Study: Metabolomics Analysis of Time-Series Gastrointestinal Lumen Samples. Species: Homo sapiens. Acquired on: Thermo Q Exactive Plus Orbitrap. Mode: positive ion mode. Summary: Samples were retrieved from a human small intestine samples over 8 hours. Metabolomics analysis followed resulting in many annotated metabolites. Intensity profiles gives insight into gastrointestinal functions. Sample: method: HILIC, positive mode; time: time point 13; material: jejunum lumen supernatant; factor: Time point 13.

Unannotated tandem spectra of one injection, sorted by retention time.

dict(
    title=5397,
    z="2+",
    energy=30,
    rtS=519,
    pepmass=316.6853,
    ms2={
    69.0336: 9,
    70.0654: 36,
    72.0810: 19,
    116.0709: 31,
    127.0390: 9,
    239.1510: 27,
    274.6639: 100,
    275.1649: 16,
    280.6630: 8,
    289.6692: 32,
    298.6750: 9,
    307.6795: 14,
    371.2422: 12,
    470.3102: 19
}
)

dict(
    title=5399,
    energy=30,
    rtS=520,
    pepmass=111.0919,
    ms2={
    70.0653: 22,
    111.0919: 100
}
)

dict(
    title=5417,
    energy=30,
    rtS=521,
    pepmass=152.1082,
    ms2={
    87.0635: 12,
    88.0697: 37,
    89.0760: 35,
    106.1026: 9,
    107.0866: 3,
    134.0753: 15,
    135.0816: 100,
    152.1082: 12
}
)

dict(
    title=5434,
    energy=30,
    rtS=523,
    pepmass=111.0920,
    ms2={
    70.0653: 22,
    111.0920: 100
}
)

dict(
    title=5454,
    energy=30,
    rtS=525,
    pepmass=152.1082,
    ms2={
    87.0634: 12,
    88.0697: 37,
    89.0760: 36,
    106.1026: 9,
    107.0865: 4,
    134.0753: 17,
    135.0816: 100,
    152.1082: 13
}
)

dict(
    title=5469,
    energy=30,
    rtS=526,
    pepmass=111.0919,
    ms2={
    70.0653: 23,
    111.0919: 100
}
)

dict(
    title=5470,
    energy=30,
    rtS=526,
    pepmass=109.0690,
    ms2={
    63.0635: 100,
    91.0583: 16,
    109.0692: 5
}
)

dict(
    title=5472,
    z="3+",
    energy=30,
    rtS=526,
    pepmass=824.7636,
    ms2={
    198.1241: 12,
    217.1343: 15,
    226.1192: 72,
    244.1300: 100,
    245.1315: 16,
    323.1720: 20,
    370.2107: 11,
    436.2565: 17,
    469.2429: 11,
    470.2423: 16,
    696.3721: 13,
    921.4845: 13,
    1164.6112: 16,
    1165.6112: 15
}
)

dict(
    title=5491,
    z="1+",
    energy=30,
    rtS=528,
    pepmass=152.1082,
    ms2={
    87.0635: 13,
    88.0697: 35,
    89.0759: 35,
    106.1025: 9,
    107.0865: 3,
    134.0752: 17,
    135.0815: 100,
    152.1081: 13
}
)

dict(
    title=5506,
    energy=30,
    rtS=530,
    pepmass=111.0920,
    ms2={
    70.0654: 22,
    111.0920: 100
}
)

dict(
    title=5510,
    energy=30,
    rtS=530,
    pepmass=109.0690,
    ms2={
    63.0636: 100,
    81.0338: 1,
    91.0584: 16,
    109.0690: 6
}
)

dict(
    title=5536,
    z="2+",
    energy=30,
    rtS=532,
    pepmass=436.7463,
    ms2={
    70.0653: 10,
    86.0966: 100,
    112.0872: 4,
    117.0661: 6,
    143.1182: 7,
    145.0611: 6,
    229.1554: 12,
    258.1454: 5,
    364.7195: 4,
    385.2561: 5,
    387.2000: 6,
    514.2993: 10,
    615.3477: 48,
    616.3503: 11
}
)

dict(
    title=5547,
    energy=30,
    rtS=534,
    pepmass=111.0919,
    ms2={
    70.0653: 24,
    111.0919: 100
}
)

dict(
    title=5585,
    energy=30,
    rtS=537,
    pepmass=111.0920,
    ms2={
    70.0653: 21,
    111.0919: 100
}
)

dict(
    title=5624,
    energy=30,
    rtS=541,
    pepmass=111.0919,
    ms2={
    70.0653: 22,
    111.0919: 100
}
)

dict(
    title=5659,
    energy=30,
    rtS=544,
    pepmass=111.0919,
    ms2={
    70.0653: 22,
    111.0919: 100
}
)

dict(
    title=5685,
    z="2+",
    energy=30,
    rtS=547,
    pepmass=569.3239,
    ms2={
    86.0966: 17,
    87.0555: 20,
    184.0721: 25,
    212.0672: 30,
    229.0938: 100,
    255.1458: 20,
    272.1725: 26,
    328.1623: 62,
    583.3576: 52,
    697.4008: 55,
    698.4039: 12,
    810.4857: 79,
    811.4886: 21,
    909.5535: 20
}
)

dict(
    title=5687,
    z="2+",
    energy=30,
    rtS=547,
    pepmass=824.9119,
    ms2={
    115.0869: 27,
    198.1242: 17,
    226.1192: 100,
    227.1227: 9,
    244.1298: 14,
    323.1719: 13,
    341.1827: 36,
    451.2313: 25,
    711.3491: 8,
    823.4119: 9,
    1083.5306: 21,
    1084.5333: 13,
    1308.6425: 25,
    1309.6437: 21
}
)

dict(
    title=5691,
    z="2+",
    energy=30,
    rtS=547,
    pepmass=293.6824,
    ms2={
    70.0654: 14,
    84.0810: 8,
    86.0966: 100,
    87.0999: 3,
    129.1026: 45,
    157.1341: 14,
    185.1288: 6,
    186.1241: 12,
    196.5060: 4,
    217.1190: 41,
    257.1621: 7,
    276.1446: 6,
    402.2366: 10,
    473.2727: 17
}
)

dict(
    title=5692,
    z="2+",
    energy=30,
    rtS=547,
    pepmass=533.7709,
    ms2={
    84.0446: 19,
    101.0712: 23,
    115.0871: 33,
    116.0709: 100,
    146.0930: 11,
    226.1194: 58,
    257.1255: 15,
    337.1512: 23,
    354.1778: 21,
    465.2121: 16,
    482.2330: 12,
    708.3448: 11,
    726.3600: 24,
    951.4711: 13
}
)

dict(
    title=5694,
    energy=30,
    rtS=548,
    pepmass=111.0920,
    ms2={
    70.0654: 22,
    111.0920: 100
}
)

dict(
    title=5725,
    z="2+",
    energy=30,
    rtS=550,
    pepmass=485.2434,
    ms2={
    70.0654: 84,
    101.0713: 10,
    147.0768: 33,
    156.0773: 26,
    208.1085: 12,
    227.1020: 9,
    244.1300: 100,
    257.1249: 11,
    337.1511: 15,
    354.1782: 14,
    464.2255: 10,
    465.2119: 11,
    708.3479: 13,
    726.3594: 13
}
)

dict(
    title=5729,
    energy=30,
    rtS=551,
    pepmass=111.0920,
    ms2={
    70.0653: 23,
    111.0919: 100
}
)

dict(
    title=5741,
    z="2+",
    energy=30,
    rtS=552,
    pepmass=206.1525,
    ms2={
    51.5359: 1,
    51.5390: 1,
    58.0655: 2,
    60.0811: 1,
    84.0810: 6,
    128.1079: 1,
    138.0916: 1,
    143.1547: 1,
    183.1487: 1,
    184.1576: 3,
    184.6590: 1,
    197.1465: 1,
    206.1525: 100,
    241.1552: 5
}
)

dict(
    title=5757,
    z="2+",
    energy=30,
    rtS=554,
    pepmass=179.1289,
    ms2={
    60.0811: 6,
    67.0545: 15,
    70.0654: 9,
    84.0810: 100,
    85.0650: 22,
    92.0784: 10,
    147.6128: 42,
    152.0710: 21,
    169.0976: 9,
    179.1289: 59,
    183.1497: 7,
    228.1714: 61,
    229.1549: 45,
    340.2239: 22
}
)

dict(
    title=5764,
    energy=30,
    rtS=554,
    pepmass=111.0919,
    ms2={
    70.0653: 21,
    111.0919: 100
}
)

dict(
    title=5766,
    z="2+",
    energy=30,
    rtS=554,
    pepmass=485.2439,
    ms2={
    70.0653: 85,
    84.0445: 9,
    101.0711: 11,
    147.0766: 31,
    156.0771: 13,
    217.1340: 9,
    226.1191: 12,
    227.1019: 9,
    244.1298: 100,
    337.1522: 11,
    354.1768: 15,
    465.2124: 10,
    708.3485: 12,
    726.3617: 12
}
)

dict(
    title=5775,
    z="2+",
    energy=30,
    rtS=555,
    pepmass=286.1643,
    ms2={
    69.0701: 12,
    70.0653: 100,
    84.0446: 18,
    86.0967: 15,
    112.0873: 8,
    115.0870: 8,
    229.1554: 9,
    254.1564: 33,
    297.1678: 8,
    325.1628: 69,
    326.1675: 6,
    422.2146: 9,
    439.2421: 13,
    442.2769: 6
}
)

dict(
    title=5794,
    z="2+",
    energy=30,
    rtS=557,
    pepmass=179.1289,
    ms2={
    67.0545: 17,
    70.0653: 9,
    84.0810: 100,
    85.0650: 20,
    92.0784: 12,
    142.0865: 6,
    147.6129: 42,
    152.0711: 21,
    169.0974: 8,
    179.1289: 65,
    183.1498: 6,
    228.1713: 61,
    229.1549: 48,
    340.2243: 23
}
)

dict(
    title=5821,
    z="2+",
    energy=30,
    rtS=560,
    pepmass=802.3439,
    ms2={
    120.0811: 19,
    187.1446: 100,
    215.1397: 63,
    231.1159: 19,
    316.1875: 23,
    346.1617: 17,
    373.1514: 19,
    635.7489: 23,
    644.7540: 15,
    686.2723: 16,
    695.2776: 14,
    1271.4795: 16,
    1288.5002: 39,
    1289.5007: 14
}
)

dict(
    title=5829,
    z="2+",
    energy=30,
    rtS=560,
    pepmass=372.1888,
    ms2={
    70.0653: 26,
    86.0966: 73,
    110.0716: 19,
    116.0708: 18,
    130.0502: 28,
    147.0768: 100,
    180.1136: 16,
    181.0977: 38,
    208.1087: 55,
    209.0926: 34,
    243.1093: 15,
    354.1782: 92,
    355.1622: 23,
    372.1889: 19
}
)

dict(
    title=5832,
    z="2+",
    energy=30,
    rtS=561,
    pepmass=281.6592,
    ms2={
    110.0716: 100,
    138.0663: 4,
    156.0772: 30,
    164.1187: 6,
    195.0883: 5,
    209.1403: 21,
    213.0989: 21,
    237.1355: 8,
    246.0979: 5,
    258.6563: 3,
    264.1078: 5,
    281.6592: 31,
    326.1829: 6,
    425.2516: 5
}
)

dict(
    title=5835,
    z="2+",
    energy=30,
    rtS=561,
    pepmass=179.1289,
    ms2={
    60.0810: 6,
    67.0545: 15,
    70.0653: 11,
    84.0810: 100,
    85.0651: 19,
    92.0783: 11,
    142.0866: 7,
    147.6129: 43,
    152.0709: 19,
    169.0975: 8,
    179.1288: 59,
    228.1715: 60,
    229.1550: 47,
    340.2242: 21
}
)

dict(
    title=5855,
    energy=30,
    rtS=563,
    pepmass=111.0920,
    ms2={
    70.0654: 23,
    111.0920: 100
}
)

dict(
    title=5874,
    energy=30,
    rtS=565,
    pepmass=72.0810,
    ms2={
    55.0547: 2,
    72.0809: 100
}
)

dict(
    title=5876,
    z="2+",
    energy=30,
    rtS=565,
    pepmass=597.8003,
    ms2={
    101.0712: 7,
    115.0869: 10,
    147.0768: 29,
    208.1086: 10,
    226.1192: 18,
    227.1028: 7,
    244.1299: 100,
    257.1250: 8,
    337.1512: 14,
    354.1780: 15,
    465.2108: 9,
    726.3578: 7,
    933.4610: 7,
    951.4716: 17
}
)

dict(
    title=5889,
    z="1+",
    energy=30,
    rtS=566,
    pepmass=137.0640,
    ms2={
    52.8990: 4,
    75.0301: 92,
    76.0366: 24,
    91.0584: 100,
    119.0534: 7,
    137.0638: 5
}
)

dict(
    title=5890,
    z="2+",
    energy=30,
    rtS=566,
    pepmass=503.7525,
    ms2={
    70.0654: 76,
    72.0809: 38,
    87.0555: 100,
    117.0662: 45,
    145.0614: 55,
    223.1561: 40,
    227.1031: 33,
    344.1842: 42,
    494.7463: 59,
    495.2438: 41,
    500.2843: 45,
    647.3529: 98,
    748.4005: 57,
    755.4022: 38
}
)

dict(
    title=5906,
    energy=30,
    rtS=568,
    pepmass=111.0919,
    ms2={
    70.0653: 21,
    111.0919: 100
}
)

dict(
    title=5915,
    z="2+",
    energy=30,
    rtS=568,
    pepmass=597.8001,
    ms2={
    101.0712: 14,
    146.0927: 12,
    147.0768: 25,
    208.1086: 22,
    209.0923: 11,
    226.1192: 23,
    227.1024: 12,
    244.1299: 100,
    257.1250: 18,
    337.1511: 24,
    354.1779: 29,
    465.2110: 18,
    579.2900: 26,
    951.4725: 17
}
)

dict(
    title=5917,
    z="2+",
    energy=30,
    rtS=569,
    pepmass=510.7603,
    ms2={
    72.0810: 10,
    110.0716: 20,
    133.0612: 8,
    213.0874: 12,
    230.1142: 100,
    231.1173: 6,
    239.1144: 7,
    454.2058: 5,
    464.1888: 4,
    482.2008: 16,
    692.3384: 7,
    763.4122: 5,
    791.4069: 26,
    792.4080: 7
}
)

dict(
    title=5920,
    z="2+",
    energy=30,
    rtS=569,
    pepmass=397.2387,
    ms2={
    70.0653: 12,
    86.0966: 100,
    110.0717: 20,
    173.1291: 25,
    201.1242: 12,
    240.6380: 26,
    277.1421: 13,
    297.1802: 16,
    340.6969: 21,
    343.2106: 12,
    397.2389: 57,
    480.2685: 30,
    593.3511: 12,
    680.3868: 15
}
)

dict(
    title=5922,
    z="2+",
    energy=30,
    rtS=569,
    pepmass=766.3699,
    ms2={
    157.1340: 100,
    159.0921: 26,
    185.1290: 70,
    226.1194: 31,
    235.1197: 26,
    244.0914: 21,
    428.2151: 27,
    552.7659: 30,
    609.7878: 26,
    645.3011: 50,
    766.3710: 73,
    879.4139: 57,
    1104.5260: 89,
    1105.5297: 29
}
)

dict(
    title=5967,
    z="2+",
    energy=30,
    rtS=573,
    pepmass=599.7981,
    ms2={
    84.0446: 7,
    101.0713: 12,
    119.0818: 6,
    147.0768: 25,
    217.1343: 7,
    226.1193: 13,
    230.1142: 15,
    244.1299: 100,
    245.1322: 8,
    354.1779: 18,
    358.1722: 10,
    488.2517: 9,
    711.3442: 8,
    955.4649: 10
}
)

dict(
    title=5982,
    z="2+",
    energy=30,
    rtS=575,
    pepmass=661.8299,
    ms2={
    101.0713: 8,
    115.0869: 8,
    130.0503: 7,
    147.0768: 31,
    226.1193: 22,
    244.1299: 100,
    245.1317: 8,
    257.1251: 9,
    337.1513: 11,
    354.1780: 27,
    465.2113: 7,
    726.3567: 7,
    1079.5310: 17,
    1080.5319: 7
}
)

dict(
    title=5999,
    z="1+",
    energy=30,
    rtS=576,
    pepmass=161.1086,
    ms2={
    87.0857: 1,
    99.0857: 4,
    100.0920: 3,
    114.0967: 31,
    115.1029: 100,
    161.1086: 44
}
)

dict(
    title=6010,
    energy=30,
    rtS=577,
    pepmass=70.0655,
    ms2={
    68.0497: 3,
    70.0653: 100
}
)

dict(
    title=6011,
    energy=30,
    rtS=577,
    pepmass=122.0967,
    ms2={
    79.0544: 1,
    122.0967: 100
}
)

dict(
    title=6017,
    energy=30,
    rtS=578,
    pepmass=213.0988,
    ms2={
    70.0653: 1,
    83.0606: 1,
    110.0715: 100,
    138.0665: 5,
    141.0006: 1,
    156.0773: 1,
    167.0934: 2,
    195.0881: 7,
    213.0988: 28
}
)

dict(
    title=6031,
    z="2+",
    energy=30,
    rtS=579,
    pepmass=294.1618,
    ms2={
    55.0546: 8,
    70.0653: 6,
    72.0810: 100,
    128.1073: 6,
    173.1288: 9,
    175.1194: 19,
    201.1236: 6,
    254.1605: 3,
    255.1458: 4,
    272.1725: 96,
    273.1753: 6,
    298.1413: 2,
    387.1986: 3,
    488.2471: 7
}
)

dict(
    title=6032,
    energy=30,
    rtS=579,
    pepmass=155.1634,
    ms2={
    90.1187: 5,
    91.1250: 11,
    92.1133: 1,
    110.1417: 1,
    137.1527: 4,
    138.1369: 100,
    138.1625: 1,
    155.1634: 18
}
)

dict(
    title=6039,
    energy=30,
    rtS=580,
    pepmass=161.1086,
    ms2={
    87.0859: 1,
    99.0857: 4,
    100.0919: 3,
    114.0967: 31,
    115.1030: 100,
    161.1086: 45
}
)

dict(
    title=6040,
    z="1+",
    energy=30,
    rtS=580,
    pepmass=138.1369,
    ms2={
    60.0749: 1,
    110.0609: 1,
    138.1369: 100
}
)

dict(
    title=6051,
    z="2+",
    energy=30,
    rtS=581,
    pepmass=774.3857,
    ms2={
    115.0869: 11,
    130.0503: 9,
    147.0768: 28,
    208.1086: 10,
    226.1192: 34,
    243.1461: 7,
    244.1299: 100,
    257.1254: 8,
    337.1514: 16,
    354.1782: 37,
    465.2102: 12,
    597.3001: 8,
    951.4714: 12,
    1304.6405: 22
}
)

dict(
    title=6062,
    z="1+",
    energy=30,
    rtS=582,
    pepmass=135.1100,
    ms2={
    72.0779: 100,
    117.0995: 6,
    118.0835: 48,
    135.1097: 1
}
)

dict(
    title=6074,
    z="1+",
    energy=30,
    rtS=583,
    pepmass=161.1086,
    ms2={
    87.0857: 2,
    99.0858: 4,
    100.0920: 3,
    114.0967: 33,
    115.1030: 100,
    161.1086: 45
}
)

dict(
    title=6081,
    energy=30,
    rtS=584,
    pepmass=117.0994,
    ms2={
    58.0656: 3,
    71.0718: 6,
    72.0779: 100,
    99.0889: 6,
    100.1124: 3,
    117.0994: 23
}
)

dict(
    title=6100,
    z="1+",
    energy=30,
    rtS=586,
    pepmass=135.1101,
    ms2={
    72.0779: 100,
    73.0650: 2,
    91.0909: 2,
    117.0991: 3,
    118.0834: 47
}
)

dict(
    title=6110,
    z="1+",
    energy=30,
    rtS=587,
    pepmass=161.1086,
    ms2={
    87.0858: 2,
    96.0528: 1,
    99.0857: 4,
    100.0920: 3,
    114.0967: 32,
    115.1030: 100,
    161.1086: 42
}
)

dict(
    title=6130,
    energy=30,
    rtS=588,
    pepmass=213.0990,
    ms2={
    70.0653: 2,
    95.0494: 2,
    110.0716: 100,
    122.0716: 6,
    138.0666: 5,
    141.0007: 5,
    150.0664: 4,
    156.0771: 39,
    158.0275: 3,
    166.0613: 1,
    167.0932: 12,
    178.0618: 6,
    195.0881: 19,
    213.0987: 43
}
)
